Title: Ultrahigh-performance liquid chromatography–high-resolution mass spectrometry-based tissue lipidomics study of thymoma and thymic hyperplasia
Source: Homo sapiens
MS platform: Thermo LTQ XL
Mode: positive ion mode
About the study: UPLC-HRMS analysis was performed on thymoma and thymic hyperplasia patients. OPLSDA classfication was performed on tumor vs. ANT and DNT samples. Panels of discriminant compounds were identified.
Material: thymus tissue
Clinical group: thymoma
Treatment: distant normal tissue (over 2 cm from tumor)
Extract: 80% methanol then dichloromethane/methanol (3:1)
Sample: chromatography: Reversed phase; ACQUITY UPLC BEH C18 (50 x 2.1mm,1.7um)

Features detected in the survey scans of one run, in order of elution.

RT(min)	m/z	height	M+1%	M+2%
9.56	794.623	2.7e4	-	-
9.56	772.641	1.0e4	-	-
9.56	225.149	9.5e3	-	-
9.57	786.556	3.5e4	-	-
9.57	603.496	1.6e4	-	-
9.57	605.494	1.3e4	-	-
9.57	338.334	1.0e4	-	-
9.59	777.609	1.4e4	-	-
9.59	760.636	1.3e4	-	-
9.59	786.458	9.8e3	-	-
9.60	786.477	1.1e4	-	-
9.60	722.615	1.1e4	-	-
9.62	771.632	2.3e4	-	-
9.62	746.538	1.6e4	-	-
9.62	753.580	1.5e4	-	-
9.62	786.657	1.5e4	-	-
9.62	137.045	1.0e4	-	-
9.62	721.628	9.9e3	-	-
9.63	720.568	2.9e4	-	-
9.63	744.608	1.9e4	-	-
9.63	604.522	1.0e4	-	-
9.63	734.600	9.7e3	-	-
9.65	829.677	2.6e4	55	-
9.65	743.578	1.5e4	-	-
9.65	186.654	1.4e4	-	-
9.65	837.544	1.1e4	-	-
9.65	339.345	1.1e4	-	-
9.65	111.091	9.5e3	-	-
9.66	198.246	3.1e4	-	-
9.66	865.648	2.8e4	-	-
9.66	720.528	1.3e4	-	-
9.66	966.207	1.0e4	-	-
9.68	747.574	2.2e4	-	-
9.68	721.638	1.0e4	-	-
9.68	784.620	9.9e3	65	-
9.69	746.653	2.7e4	48	-
9.69	842.589	1.7e4	-	-
9.69	603.516	1.2e4	-	-
9.69	810.656	9.5e3	-	-
9.69	756.553	9.3e3	-	-
9.71	814.642	1.7e4	-	-
9.71	866.653	1.2e4	-	-
9.71	720.644	1.0e4	-	-
9.72	634.540	7.3e4	46	9
9.72	813.548	3.2e4	-	-
9.72	200.117	2.1e4	-	-
9.72	746.660	1.7e4	43	-
9.74	746.568	7.2e4	-	-
9.74	198.247	3.2e4	-	-
9.74	769.591	2.3e4	-	-
9.74	787.575	1.9e4	-	-
9.74	810.646	1.3e4	-	-
9.74	338.328	9.8e3	-	-
9.75	746.631	5.1e4	47	-
9.75	812.581	3.6e4	-	-
9.75	747.582	2.5e4	-	-
9.75	768.526	1.8e4	-	-
9.75	787.631	1.7e4	-	-
9.75	384.356	1.5e4	-	-
9.75	813.664	1.3e4	-	-
9.75	746.526	1.1e4	-	-
9.75	761.615	1.0e4	-	-
9.77	746.547	1.8e4	-	-
9.77	746.670	1.7e4	-	-
9.77	786.534	1.3e4	-	-
9.77	756.581	1.3e4	-	-
9.78	776.579	1.2e4	-	-
9.78	786.672	1.2e4	-	-
9.78	812.507	9.3e3	-	-
9.80	660.556	4.6e4	-	-
9.80	796.651	1.9e4	-	-
9.80	813.584	1.8e4	-	-
9.80	384.336	1.7e4	-	-
9.80	778.558	1.6e4	-	-
9.80	804.589	1.4e4	62	-
9.80	768.606	1.1e4	-	-
9.80	797.591	1.1e4	-	-
9.80	813.673	9.5e3	-	-
9.80	796.675	9.4e3	-	-
9.81	244.191	1.2e4	-	-
9.83	200.119	1.6e4	-	-
9.83	765.562	1.2e4	-	-
9.83	812.708	1.2e4	-	-
9.83	843.592	1.2e4	-	-
9.83	746.682	1.1e4	-	-
9.84	798.647	1.8e4	-	-
9.84	524.539	1.8e4	-	-
9.84	804.574	1.6e4	50	-
9.84	384.338	1.6e4	-	-
9.84	818.600	1.4e4	46	-
9.86	780.592	2.3e4	-	-
9.86	786.572	2.1e4	-	-
9.86	200.117	1.9e4	-	-
9.86	796.660	1.9e4	78	-
9.86	760.622	1.6e4	-	-
9.86	753.580	1.4e4	-	-
9.86	747.574	1.3e4	-	-
9.86	384.360	1.3e4	-	-
9.87	584.524	2.2e4	38	-
9.87	661.559	2.1e4	-	-
9.89	812.683	2.0e4	49	-
9.90	768.588	3.2e4	-	-
9.90	812.569	2.0e4	-	-
9.90	125.107	1.0e4	-	-
9.92	812.660	2.4e4	-	-
9.93	125.986	2.0e4	-	-
9.93	781.593	1.3e4	33	-
9.93	787.582	9.8e3	-	-
9.95	813.548	3.0e4	-	-
9.95	746.639	1.7e4	-	-
9.95	708.512	1.1e4	-	-
9.96	406.329	6.0e4	-	-
9.96	198.246	2.5e4	-	-
9.96	775.625	1.6e4	-	-
9.96	812.687	1.5e4	-	-
9.98	740.560	2.2e4	43	-
10.00	422.303	2.7e4	-	-
10.00	816.590	1.3e4	-	-
10.00	820.583	1.1e4	-	-
10.00	603.504	9.8e3	-	-
10.01	338.329	1.9e4	-	-
10.01	676.528	1.7e4	43	-
10.03	813.596	1.9e4	-	-
10.03	810.628	1.2e4	-	-
10.03	808.619	9.3e3	-	-
10.04	752.535	4.7e4	-	-
10.04	732.591	2.5e4	-	-
10.06	753.493	1.3e4	-	-
10.09	848.651	8.4e4	43	14
10.09	198.248	3.0e4	-	-
10.09	797.644	2.5e4	-	-
10.09	629.523	1.8e4	59	36
10.09	779.598	1.3e4	-	-
10.10	200.114	2.2e4	-	-
10.12	796.589	3.2e4	51	-
10.12	773.578	2.7e4	-	-
10.12	752.460	2.2e4	52	-
10.12	752.667	2.1e4	-	-
10.12	338.332	1.9e4	-	-
10.12	752.682	1.6e4	-	-
10.12	752.436	1.5e4	-	-
10.12	752.694	1.4e4	-	-
10.13	752.529	8.8e4	46	12
10.13	752.480	2.2e4	45	-
10.13	703.571	1.4e4	-	-
10.13	792.550	1.4e4	-	-
10.13	760.556	1.3e4	-	-
10.13	735.551	1.1e4	57	-
10.13	758.584	1.1e4	-	-
10.15	752.586	1.1e5	52	-
10.15	774.539	4.2e4	-	-
10.15	198.250	3.5e4	-	-
10.15	827.661	1.6e4	53	-
10.15	755.587	1.2e4	-	-
10.15	702.570	1.1e4	-	-
10.15	733.596	1.1e4	-	-
10.15	502.291	1.0e4	-	-
10.15	778.543	9.6e3	-	-
10.15	752.304	9.4e3	-	-
10.16	752.516	4.0e4	50	16
10.16	865.649	2.9e4	-	-
10.16	188.142	2.2e4	-	-
10.16	167.126	1.3e4	-	-
10.16	188.393	1.1e4	-	-
10.18	799.640	3.0e4	-	-
10.18	200.117	2.2e4	-	-
10.18	836.509	1.1e4	64	-
10.18	790.518	1.0e4	-	-
10.18	629.511	9.6e3	-	-
10.19	734.549	2.0e4	-	-
10.21	775.543	1.8e4	-	-
10.21	753.497	1.6e4	-	-
10.22	752.593	7.8e4	46	-
10.22	752.506	3.5e4	48	18
10.22	752.611	3.5e4	53	-
10.22	746.572	2.4e4	28	-
10.22	761.608	1.8e4	-	-
10.22	753.613	1.7e4	-	-
10.22	838.602	1.4e4	-	-
10.22	796.644	1.2e4	-	-
10.22	753.479	1.0e4	-	-
10.24	198.246	3.2e4	-	-
10.24	200.115	2.1e4	-	-
10.24	838.674	1.3e4	-	-
10.24	746.583	1.2e4	53	-
10.24	734.602	1.1e4	-	-
10.25	732.555	4.1e4	57	-
10.25	752.635	2.5e4	55	-
10.25	783.571	2.0e4	-	-
10.25	752.674	1.5e4	-	-
10.25	868.526	1.3e4	54	-
10.27	798.637	6.6e4	-	-
10.27	752.529	6.1e4	50	-
10.30	786.576	1.7e4	51	-
10.30	629.530	1.4e4	-	-
10.30	842.578	1.3e4	-	-
10.30	734.624	1.1e4	-	-
10.31	384.337	2.0e4	-	-
10.33	429.416	1.2e4	-	-
10.33	792.582	9.3e3	-	-
